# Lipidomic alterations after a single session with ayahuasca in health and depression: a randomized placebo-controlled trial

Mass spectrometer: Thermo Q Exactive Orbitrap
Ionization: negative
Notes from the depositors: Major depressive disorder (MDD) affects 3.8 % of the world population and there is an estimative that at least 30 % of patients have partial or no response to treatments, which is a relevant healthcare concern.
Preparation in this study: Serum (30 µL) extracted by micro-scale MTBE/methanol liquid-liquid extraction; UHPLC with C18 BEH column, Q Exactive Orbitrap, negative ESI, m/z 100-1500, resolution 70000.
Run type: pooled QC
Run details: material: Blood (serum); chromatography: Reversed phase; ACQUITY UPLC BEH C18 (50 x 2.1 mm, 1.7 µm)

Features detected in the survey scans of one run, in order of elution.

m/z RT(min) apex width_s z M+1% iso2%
845.6747 8.84 1.7e5 27 - - -
358.9456 8.84 1.5e5 12 - - -
698.3282 8.85 1.6e5 16 - - -
425.3644 8.85 1.6e5 5 - - -
465.4305 8.86 3.8e5 17 - - -
544.2313 8.86 2.9e5 35 - - -
407.2933 8.86 2.6e5 9 - - -
466.5769 8.86 2.1e5 7 - - -
466.2649 8.87 2.3e5 12 - - -
304.9641 8.87 2.1e5 72 - - -
681.3022 8.87 1.8e5 15 - - -
271.1190 8.87 1.8e5 17 - - -
625.2877 8.87 1.7e5 9 - - -
239.1287 8.87 1.6e5 9 - - -
257.1031 8.87 1.5e5 14 - - -
521.2773 8.89 3.3e5 57 - - -
637.3054 8.89 2.0e5 14 - - -
913.5569 8.89 2.0e5 12 - - -
794.5701 8.89 1.7e5 5 - - -
522.2382 8.89 1.7e5 14 - - -
496.3408 8.89 1.7e5 12 - - -
479.3059 8.89 1.5e5 19 - - -
366.2707 8.89 1.4e5 18 - - -
448.9975 8.89 1.3e5 23 - - -
548.2974 8.90 2.2e5 4 - - -
647.5116 8.90 1.8e5 21 - - -
545.0147 8.90 1.3e5 7 - - -
221.9993 8.90 1.2e5 13 - - -
153.0920 8.90 8.9e4 6 - - -
137.0275 8.91 4.1e5 23 - - -
202.0296 8.91 2.8e5 11 - - -
392.9054 8.91 2.0e5 7 - - -
146.9629 8.91 1.7e5 20 - - -
853.5343 8.91 1.6e5 11 - - -
581.5152 8.91 1.4e5 6 - - -
168.0302 8.91 1.3e5 5 - - -
604.2526 8.92 3.5e5 42 - - -
693.2471 8.92 3.5e5 24 1 60 -
285.2709 8.92 2.4e5 19 - - -
336.9099 8.92 2.0e5 35 - - -
411.3484 8.92 1.9e5 9 - - -
192.1394 8.92 1.9e5 6 - - -
841.5776 8.92 1.7e5 24 - - -
229.1079 8.92 1.3e5 5 - - -
433.3165 8.92 1.3e5 6 - - -
465.5822 8.93 3.7e5 14 1 41 -
274.9620 8.93 1.8e5 40 - - -
855.5924 8.93 1.7e5 19 - - -
306.0266 8.93 1.5e5 5 - - -
418.9139 8.93 1.2e5 6 - - -
595.2762 8.95 3.3e5 56 - - -
603.3066 8.95 1.9e5 54 - - -
826.5972 8.95 1.6e5 6 - - -
201.0769 8.95 1.6e5 9 - - -
158.9889 8.95 1.5e5 11 - - -
141.0225 8.96 3.2e5 86 - - -
227.1290 8.96 1.4e5 12 - - -
405.2133 8.96 1.2e5 4 - - -
519.3492 8.97 2.7e5 28 - - -
370.8693 8.97 1.9e5 6 - - -
299.1498 8.97 1.8e5 11 - - -
234.9758 8.97 1.7e5 9 - - -
173.1181 8.97 1.5e5 10 - - -
364.9856 8.97 1.5e5 17 - - -
415.1977 8.97 1.5e5 6 - - -
459.2617 8.97 1.4e5 21 - - -
931.5674 8.97 1.4e5 5 - - -
112.0015 8.97 1.3e5 17 - - -
465.3611 8.98 4.2e5 51 - - -
684.5973 8.98 1.7e5 7 - - -
473.2823 8.98 1.5e5 6 - - -
259.1553 8.98 1.4e5 7 - - -
157.0505 8.98 1.4e5 4 - - -
276.9427 8.98 1.3e5 8 - - -
693.3012 8.99 2.9e5 13 1 55 -
116.3283 8.99 2.5e5 57 - - -
621.2623 8.99 2.3e5 32 - - -
793.5678 8.99 2.3e5 54 - - -
359.1709 8.99 2.2e5 39 - - -
126.9050 8.99 1.9e5 8 - - -
567.2245 8.99 1.7e5 22 - - -
801.2629 8.99 1.5e5 10 - - -
276.9314 8.99 1.3e5 10 - - -
677.2905 8.99 1.3e5 7 - - -
378.9843 8.99 1.1e5 6 - - -
448.2918 8.99 1.0e5 6 - - -
387.2033 9.01 2.2e5 10 - - -
243.1601 9.01 2.0e5 37 - - -
597.2180 9.01 2.0e5 28 - - -
490.8718 9.01 1.6e5 6 - - -
619.3249 9.01 1.6e5 17 - - -
839.5737 9.01 1.6e5 9 - - -
403.1964 9.01 1.5e5 9 - - -
687.3092 9.01 1.4e5 4 - - -
116.4532 9.01 1.4e5 70 - - -
285.2075 9.01 1.2e5 6 - - -
371.2079 9.01 1.1e5 12 - - -
141.0920 9.01 1.1e5 7 - - -
171.0660 9.01 8.8e4 4 - - -
887.5648 9.02 4.3e5 5 1 47 -
531.2850 9.02 4.3e5 29 - - -
146.0247 9.02 1.9e5 87 - - -
216.9889 9.02 1.9e5 6 - - -
264.9462 9.02 1.9e5 11 - - -
548.2590 9.02 1.8e5 14 - - -
300.2626 9.02 1.4e5 5 - - -
279.0392 9.02 1.0e5 4 - - -
465.2342 9.03 1.9e5 12 - - -
354.0141 9.03 1.8e5 13 - - -
203.0294 9.03 1.6e5 16 - - -
356.9650 9.03 1.5e5 11 - - -
517.3013 9.03 1.5e5 9 - - -
347.1711 9.03 1.4e5 6 - - -
495.3375 9.04 4.3e5 62 - - -
141.0237 9.04 3.1e5 5 - - -
139.0071 9.04 2.3e5 38 - - -
241.1445 9.04 2.2e5 11 - - -
257.1032 9.04 1.6e5 67 - - -
112.9825 9.04 1.5e5 13 - - -
345.1555 9.04 1.5e5 16 - - -
229.1444 9.04 1.5e5 14 - - -
301.0772 9.04 1.5e5 9 - - -
361.1870 9.05 2.2e5 19 - - -
510.3529 9.05 1.8e5 13 - - -
549.2947 9.05 1.8e5 10 - - -
299.1865 9.05 1.4e5 7 - - -
320.9973 9.05 1.3e5 4 - - -
341.1961 9.05 1.2e5 11 - - -
122.0328 9.05 9.5e4 4 - - -
515.2813 9.07 2.8e5 36 - - -
525.3094 9.07 2.6e5 53 - - -
625.2870 9.07 2.0e5 15 - - -
216.9179 9.07 2.0e5 43 - - -
227.1653 9.07 1.8e5 11 - - -
363.0427 9.07 1.5e5 10 - - -
217.0899 9.07 1.4e5 10 - - -
162.0196 9.07 1.3e5 12 - - -
216.9916 9.08 3.8e5 7 - - -
694.2482 9.08 2.0e5 17 - - -
215.0100 9.08 1.9e5 77 - - -
407.1866 9.08 1.3e5 6 - - -
197.0819 9.08 1.1e5 5 - - -
582.3770 9.09 3.6e5 11 1 60 -
586.3336 9.09 2.5e5 55 - - -
446.2608 9.09 2.1e5 5 - - -
457.9984 9.09 1.8e5 9 - - -
301.1295 9.09 1.5e5 5 - - -
225.1132 9.09 1.3e5 11 - - -
282.2523 9.09 1.1e5 9 - - -
221.0665 9.09 1.1e5 4 - - -
155.1077 9.09 9.6e4 5 - - -
602.3100 9.10 4.0e5 57 - - -
676.2922 9.10 3.2e5 23 - - -
563.2752 9.10 3.0e5 23 - - -
698.3290 9.10 2.2e5 19 - - -
301.1659 9.10 2.1e5 9 - - -
840.5757 9.10 1.8e5 15 - - -
466.5771 9.10 1.7e5 6 - - -
157.0506 9.10 1.6e5 9 - - -
176.9810 9.10 1.6e5 14 - - -
633.4947 9.10 1.3e5 9 - - -
131.0713 9.10 1.3e5 4 - - -
148.9700 9.10 1.1e5 6 - - -
314.9804 9.11 2.3e5 90 - - -
377.0036 9.11 2.1e5 9 - - -
460.3307 9.11 1.9e5 9 - - -
577.5208 9.11 1.5e5 13 - - -
415.2336 9.11 1.2e5 8 - - -
113.0608 9.13 2.2e5 19 - - -
132.8678 9.13 1.9e5 32 - - -
287.0449 9.13 1.8e5 16 - - -
495.3182 9.13 1.5e5 6 - - -
761.5820 9.13 1.5e5 4 - - -
213.0152 9.13 1.5e5 6 - - -
333.1555 9.13 1.3e5 8 - - -
141.0624 9.13 1.1e5 5 - - -
466.2826 9.14 3.7e5 9 - - -
465.2535 9.14 2.6e5 18 - - -
187.1339 9.14 1.2e5 9 - - -
548.2973 9.15 2.2e5 12 - - -
125.0972 9.15 1.6e5 18 - - -
215.1289 9.16 1.8e5 37 - - -
588.3065 9.17 1.9e5 23 - - -
496.3412 9.17 1.7e5 17 - - -
271.2282 9.17 1.6e5 8 - - -
684.5975 9.17 1.5e5 5 - - -
122.0329 9.17 1.3e5 4 - - -
375.1671 9.17 1.3e5 4 - - -
365.3426 9.17 1.2e5 4 - - -
200.1736 9.17 1.1e5 4 - - -
411.3487 9.17 1.0e5 4 - - -
339.3268 9.19 4.4e5 23 - - -
141.0112 9.19 2.8e5 9 - - -
579.5352 9.19 2.1e5 18 - - -
243.1238 9.19 2.0e5 56 - - -
203.9827 9.19 1.9e5 75 - - -
522.2388 9.19 1.7e5 19 - - -
209.0043 9.19 1.7e5 22 - - -
597.3496 9.19 1.5e5 4 - - -
276.9314 9.19 1.4e5 53 - - -
327.2541 9.19 1.4e5 58 - - -
186.1135 9.19 1.4e5 12 - - -
443.2285 9.19 1.3e5 6 - - -
159.1026 9.19 1.2e5 6 - - -
787.5970 9.20 2.3e5 19 - - -
229.1079 9.20 1.3e5 17 - - -
270.2525 9.20 1.1e5 12 - - -
485.2138 9.20 1.1e5 5 - - -
216.9195 9.21 1.7e5 9 - - -
209.9690 9.21 1.7e5 9 - - -
643.3558 9.21 1.7e5 16 - - -
180.0666 9.21 1.7e5 14 - - -
369.3016 9.21 1.3e5 10 - - -
677.2918 9.21 1.2e5 6 - - -
202.0293 9.22 3.3e5 9 - - -
547.2964 9.22 3.0e5 11 - - -
465.5812 9.22 2.7e5 4 - - -
315.1809 9.22 1.6e5 11 - - -
392.9053 9.22 1.4e5 24 - - -
155.1078 9.22 1.4e5 4 - - -
116.0799 9.22 9.0e4 7 - - -
203.9908 9.23 2.1e5 32 - - -
126.9050 9.23 1.8e5 19 - - -
628.3435 9.23 1.4e5 9 - - -
486.3100 9.23 1.3e5 7 - - -
375.2032 9.23 1.1e5 5 - - -
517.2794 9.25 1.7e5 13 - - -
428.9154 9.25 1.6e5 16 - - -
433.3163 9.25 1.5e5 13 - - -
285.2072 9.25 1.4e5 14 - - -
389.1816 9.25 1.3e5 10 - - -
245.9970 9.25 1.2e5 5 - - -
863.5652 9.26 2.1e5 6 - - -
239.1289 9.26 1.6e5 22 - - -
168.0302 9.26 1.2e5 7 - - -
364.9855 9.26 1.2e5 6 - - -
217.0139 9.27 4.0e5 11 - - -
497.3159 9.27 2.9e5 23 - - -
381.3737 9.27 2.8e5 20 - - -
642.5421 9.27 1.8e5 8 - - -
268.9016 9.27 1.7e5 12 - - -
512.3276 9.27 1.4e5 20 - - -
282.2523 9.27 1.4e5 7 - - -
548.2973 9.27 1.2e5 8 - - -
221.0666 9.27 1.1e5 14 - - -
173.0455 9.27 1.1e5 7 - - -
802.2640 9.27 9.9e4 8 - - -
563.2799 9.28 2.0e5 10 - - -
423.3842 9.28 1.6e5 16 - - -
178.0954 9.28 1.5e5 20 - - -
415.1978 9.28 1.5e5 8 - - -
200.1737 9.28 1.2e5 4 - - -
162.0197 9.28 1.2e5 6 - - -
301.0775 9.28 1.2e5 9 - - -
778.5882 9.29 1.4e5 7 - - -
364.8892 9.29 1.4e5 6 - - -
183.0047 9.29 1.2e5 9 - - -
448.9964 9.29 1.2e5 7 - - -
445.2433 9.29 1.1e5 17 - - -
217.0161 9.31 3.6e5 7 - - -
363.0428 9.31 1.8e5 6 - - -
216.9164 9.31 1.7e5 9 - - -
271.1190 9.31 1.6e5 31 - - -
267.2331 9.31 1.4e5 12 - - -
516.9352 9.31 1.3e5 5 - - -
187.1340 9.31 1.0e5 7 - - -
639.5685 9.32 3.8e5 9 1 40 -
892.6079 9.32 3.6e5 31 1 72 -
465.0356 9.32 2.3e5 13 - - -
112.0016 9.32 1.9e5 30 - - -
199.1340 9.32 1.9e5 23 - - -
558.3026 9.32 1.8e5 6 - - -
229.1445 9.32 1.7e5 17 - - -
442.9799 9.32 1.6e5 56 - - -
131.0713 9.32 1.2e5 8 - - -
311.9017 9.32 1.1e5 6 - - -
421.2909 9.32 9.3e4 7 - - -
328.9592 9.32 9.1e4 8 - - -
866.5835 9.33 2.5e5 23 - - -
360.0168 9.33 2.1e5 59 - - -
637.3058 9.33 1.8e5 23 - - -
459.2608 9.33 1.6e5 17 - - -
479.3058 9.33 1.4e5 6 - - -
353.3425 9.33 1.3e5 10 - - -
377.0037 9.33 1.2e5 9 - - -
845.6752 9.33 1.1e5 24 - - -
169.0169 9.34 1.7e5 14 - - -
225.1133 9.34 1.3e5 9 - - -
660.3456 9.34 1.3e5 5 - - -
112.9824 9.34 1.2e5 22 - - -
562.2884 9.35 1.6e5 6 - - -
742.2981 9.35 1.3e5 6 - - -
299.1866 9.35 1.2e5 6 - - -
141.0234 9.37 2.2e5 6 - - -
227.1654 9.37 1.7e5 62 - - -
509.3155 9.37 1.5e5 28 - - -
287.9115 9.37 1.4e5 20 - - -
159.1026 9.37 1.3e5 9 - - -
157.0506 9.37 1.2e5 4 - - -
241.1808 9.37 1.1e5 16 - - -
255.1239 9.38 1.3e5 26 - - -
118.0411 9.38 1.2e5 6 - - -
100.9336 9.38 9.6e4 4 - - -
681.3021 9.39 1.8e5 42 - - -
369.3010 9.39 1.4e5 8 - - -
192.1394 9.39 1.3e5 11 - - -
434.8606 9.39 1.3e5 17 - - -
778.5879 9.39 1.3e5 10 - - -
669.2586 9.39 1.1e5 4 - - -
354.0140 9.40 1.8e5 25 - - -
155.1077 9.40 1.2e5 18 - - -
298.2468 9.40 1.2e5 22 - - -
301.9806 9.40 9.5e4 9 - - -
408.8693 9.40 8.0e4 7 - - -
123.9020 9.41 2.0e5 45 - - -
204.0264 9.41 1.3e5 12 - - -
463.3281 9.44 2.0e5 19 - - -
870.6221 9.44 1.6e5 14 - - -
341.1966 9.44 1.0e5 7 - - -
486.3101 9.44 1.0e5 7 - - -
489.2681 9.44 9.6e4 6 - - -
448.9973 9.45 1.3e5 7 - - -
285.2712 9.45 1.2e5 3 - - -
343.1761 9.45 9.7e4 14 - - -
473.3846 9.46 3.2e5 5 - - -
479.3748 9.46 1.7e5 9 - - -
285.2074 9.46 1.1e5 7 - - -
548.2584 9.46 9.9e4 6 - - -
478.9858 9.46 8.6e4 11 - - -
217.0140 9.47 3.6e5 12 - - -
336.9643 9.47 2.0e5 103 - - -
532.9816 9.47 1.2e5 12 - - -
226.1451 9.47 1.2e5 18 - - -
411.3485 9.47 1.2e5 6 - - -
434.8611 9.48 1.7e5 4 - - -
465.0445 9.48 1.5e5 8 - - -
229.0446 9.48 1.3e5 7 - - -
209.0043 9.48 1.2e5 4 - - -
418.9139 9.48 1.0e5 5 - - -
216.0043 9.48 9.4e4 5 - - -
173.0818 9.50 1.9e5 12 - - -
209.9691 9.50 1.5e5 41 - - -
245.9971 9.50 1.4e5 10 - - -
301.1657 9.50 1.3e5 17 - - -
183.0047 9.50 1.1e5 13 - - -
508.4808 9.50 9.7e4 4 - - -
315.1810 9.50 9.1e4 5 - - -
677.2898 9.50 7.5e4 5 - - -
516.9355 9.51 1.5e5 7 - - -
294.1794 9.51 1.3e5 9 - - -
535.3861 9.51 1.2e5 20 - - -
369.3012 9.51 1.2e5 6 - - -
482.2982 9.51 1.0e5 7 - - -
291.0076 9.51 9.6e4 7 - - -
614.9842 9.51 9.4e4 5 - - -
419.2287 9.52 1.3e5 12 - - -
375.2028 9.52 1.3e5 6 - - -
597.3494 9.52 1.2e5 11 - - -
868.6066 9.52 1.2e5 6 - - -
619.3246 9.52 1.0e5 9 - - -
329.1606 9.53 1.9e5 20 - - -
162.0197 9.53 1.8e5 11 - - -
100.9336 9.53 1.2e5 7 - - -
333.1557 9.53 1.2e5 12 - - -
415.1976 9.53 9.6e4 8 - - -
285.2710 9.55 1.4e5 16 - - -
673.3476 9.55 1.2e5 22 - - -
122.0329 9.55 1.1e5 14 - - -
216.9855 9.55 1.0e5 6 - - -
153.0920 9.55 8.9e4 7 - - -
920.6325 9.56 1.6e5 5 - - -
173.0455 9.56 1.3e5 5 - - -
270.2521 9.56 1.2e5 11 - - -
825.3083 9.56 1.2e5 4 - - -
225.1133 9.56 1.2e5 8 - - -
159.1026 9.56 1.2e5 19 - - -
163.0401 9.56 9.7e4 9 - - -
457.9991 9.57 1.6e5 11 - - -
684.5973 9.57 1.4e5 20 - - -
192.1395 9.57 1.2e5 22 - - -
361.1868 9.57 1.1e5 16 - - -
371.2079 9.57 1.0e5 18 - - -
327.1452 9.57 9.9e4 7 - - -
525.3098 9.57 9.6e4 8 - - -
264.9462 9.58 1.4e5 25 - - -
377.0039 9.58 1.4e5 6 - - -
475.2550 9.58 1.4e5 6 - - -
487.2904 9.58 1.3e5 12 - - -
802.2649 9.58 1.3e5 13 - - -
461.2399 9.58 1.2e5 15 - - -
562.2888 9.58 1.2e5 17 - - -
465.4309 9.58 1.1e5 14 - - -
289.1296 9.58 9.9e4 13 - - -
443.2288 9.58 8.6e4 6 - - -
269.2124 9.59 2.6e5 82 - - -
765.3411 9.59 8.7e4 9 - - -
216.9944 9.61 3.8e5 8 - - -
217.0877 9.61 1.8e5 103 - - -
186.1136 9.61 1.1e5 16 - - -
141.0111 9.62 2.6e5 12 - - -
